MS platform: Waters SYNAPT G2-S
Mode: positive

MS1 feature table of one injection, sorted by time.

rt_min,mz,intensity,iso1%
12.30,161.028,3.4e2,-
12.30,291.136,3.2e2,-
12.30,450.234,2.9e2,-
12.30,388.254,2.6e2,-
12.31,418.236,3.4e2,-
12.31,279.095,2.7e2,-
12.34,371.228,3.4e2,-
12.34,237.636,3.0e2,-
12.35,423.254,3.4e2,-
12.36,393.208,2.3e2,-
12.36,161.027,3.8e2,-
12.36,464.250,2.7e2,-
12.37,388.259,2.3e2,-
12.37,448.249,4.1e2,-
12.37,493.264,3.5e2,37
12.38,562.318,3.0e2,-
12.38,418.238,2.8e2,-
12.38,397.282,2.5e2,-
12.39,260.165,3.5e2,-
12.39,423.252,3.2e2,-
12.39,168.619,2.9e2,-
12.39,148.013,2.8e2,-
12.40,408.223,3.1e2,33
12.40,317.200,2.8e2,64
12.40,494.262,2.9e2,-
12.40,69.034,2.8e2,-
12.42,325.699,2.3e2,-
12.42,294.671,2.4e2,-
12.43,479.268,2.5e2,-
12.43,291.138,4.3e2,-
12.44,397.282,2.7e2,-
12.44,213.161,4.0e2,-
12.45,279.097,2.4e2,-
12.45,434.231,3.6e2,-
12.46,434.248,3.2e2,-
12.46,189.059,3.7e2,-
12.47,291.134,2.8e2,-
12.48,423.254,4.6e2,-
12.48,291.139,3.6e2,-
12.49,397.283,3.3e2,-
12.49,270.219,2.5e2,-
12.49,408.222,2.9e2,-
12.49,534.288,2.5e2,-
12.50,231.636,2.4e2,-
12.50,448.249,3.5e2,18
12.50,161.028,3.9e2,-
12.50,562.318,2.4e2,-
12.52,464.252,4.0e2,-
12.52,69.034,2.4e2,-
12.52,418.238,4.6e2,-
12.52,260.166,3.1e2,41
12.52,435.235,2.7e2,-
12.53,318.193,2.3e2,-
12.57,304.191,2.4e2,-
12.58,479.266,2.7e2,-
12.58,279.094,2.5e2,-
12.59,325.195,3.8e2,46
12.60,325.198,2.6e2,66
12.60,476.279,2.9e2,-
12.61,433.256,4.4e2,-
12.61,237.635,2.3e2,-
12.61,168.618,3.0e2,-
12.62,489.275,3.7e2,-
12.62,397.282,4.1e2,-
12.62,260.165,2.8e2,-
12.63,317.198,2.3e2,-
12.63,448.251,4.2e2,-
12.63,98.976,2.5e2,-
12.64,231.637,2.3e2,-
12.64,464.251,3.9e2,-
12.65,448.246,4.0e2,-
12.65,408.219,2.3e2,-
12.66,260.163,2.3e2,-
12.67,423.255,3.7e2,-
12.67,231.635,3.1e2,-
12.67,111.092,2.3e2,-
12.68,291.139,3.2e2,-
12.68,448.249,3.2e2,-
12.69,464.246,3.0e2,-
12.70,279.095,2.4e2,-
12.70,562.321,2.3e2,-
12.71,464.253,2.9e2,-
12.71,270.217,2.3e2,-
12.71,231.635,2.6e2,-
12.72,260.666,2.3e2,-
12.73,562.322,2.4e2,-
12.74,489.273,4.2e2,-
12.74,464.248,3.8e2,30
12.77,450.234,2.3e2,-
12.78,418.243,3.1e2,19
12.78,325.196,3.2e2,-
12.78,161.025,2.5e2,-
12.79,260.165,3.1e2,-
12.79,434.256,3.0e2,-
12.81,254.165,4.4e2,41
12.81,464.251,3.5e2,-
12.81,435.236,2.4e2,-
12.81,271.203,2.8e2,-
12.81,562.314,3.1e2,-
12.82,98.977,3.2e2,-
12.82,270.219,2.7e2,-
12.82,408.223,2.7e2,-
12.83,213.161,3.7e2,-
12.84,273.665,2.4e2,-
12.84,189.058,2.4e2,-
12.85,260.166,3.7e2,-
12.85,291.135,2.6e2,-
12.86,199.144,2.3e2,-
12.86,475.249,2.5e2,-
12.87,98.977,2.3e2,-
12.87,433.261,4.3e2,-
12.88,317.199,2.8e2,-
12.88,397.279,2.8e2,-
12.89,450.234,2.4e2,-
12.89,464.254,3.3e2,-
12.90,562.314,2.5e2,-
12.92,435.239,2.6e2,-
12.93,260.168,3.0e2,-
12.93,419.223,2.3e2,-
12.93,475.251,2.8e2,-
12.94,493.264,3.9e2,-
12.94,562.317,3.9e2,-
12.94,381.289,2.8e2,-
12.94,279.094,2.8e2,-
12.94,408.218,3.0e2,-
12.94,534.288,2.5e2,-
12.95,161.027,2.6e2,-
12.95,534.282,2.4e2,-
12.96,389.212,3.1e2,-
12.96,317.199,2.8e2,-
12.96,489.274,3.4e2,-
12.97,408.222,3.3e2,-
13.01,352.196,3.0e2,-
13.01,304.194,2.6e2,-
13.02,388.179,2.3e2,-
13.02,237.636,3.4e2,-
13.02,254.165,3.8e2,-
13.02,434.230,3.1e2,-
13.02,507.324,2.5e2,-
13.03,325.197,4.1e2,40
13.03,168.619,2.5e2,-
13.04,254.164,3.5e2,-
13.04,419.241,2.5e2,-
13.05,434.252,3.2e2,-
13.05,273.662,2.8e2,-
13.05,98.977,3.0e2,-
13.06,449.237,4.0e2,-
13.06,489.272,3.3e2,38
13.06,476.278,2.9e2,-
13.06,317.199,2.9e2,-
13.07,389.215,2.3e2,-
13.07,254.168,2.7e2,-
13.07,291.139,2.4e2,-
13.07,489.278,3.4e2,-
13.08,189.059,2.8e2,-
13.09,464.255,3.3e2,-
13.09,294.670,3.2e2,39
13.09,325.198,2.7e2,64
13.09,408.225,2.6e2,-
13.09,298.109,2.3e2,-
13.10,231.636,2.3e2,-
13.10,304.191,2.3e2,-
13.10,213.159,4.7e2,-
13.10,562.320,3.5e2,-
13.11,489.265,3.0e2,-
13.11,111.092,2.4e2,-
13.12,519.321,2.7e2,-
13.13,485.280,2.8e2,43
13.13,189.059,2.6e2,-
13.13,562.320,2.5e2,-
13.15,310.191,2.3e2,-
13.16,419.240,2.5e2,-
13.16,237.636,3.4e2,-
13.16,534.287,2.6e2,-
13.17,302.692,2.5e2,-
13.17,271.203,3.7e2,-
13.17,298.108,2.5e2,-
13.17,387.193,3.1e2,-
13.18,408.222,2.7e2,-
13.18,450.234,2.6e2,-
13.18,352.198,2.6e2,-
13.19,168.619,4.1e2,-
13.22,507.326,3.1e2,-
13.23,221.031,2.3e2,-
13.23,462.264,2.5e2,-
13.23,476.279,3.4e2,-
13.23,435.241,3.0e2,-
13.23,754.106,2.3e2,-
13.23,161.027,2.4e2,-
13.24,419.243,4.1e2,-
13.24,408.219,3.6e2,-
13.24,348.070,2.4e2,-
13.24,475.248,3.8e2,-
13.24,213.161,2.6e2,-
13.24,489.279,2.5e2,-
13.24,690.152,4.2e2,-
13.25,435.237,3.5e2,-
13.25,562.324,2.4e2,-
13.25,515.291,2.3e2,-
13.25,303.070,3.0e2,-
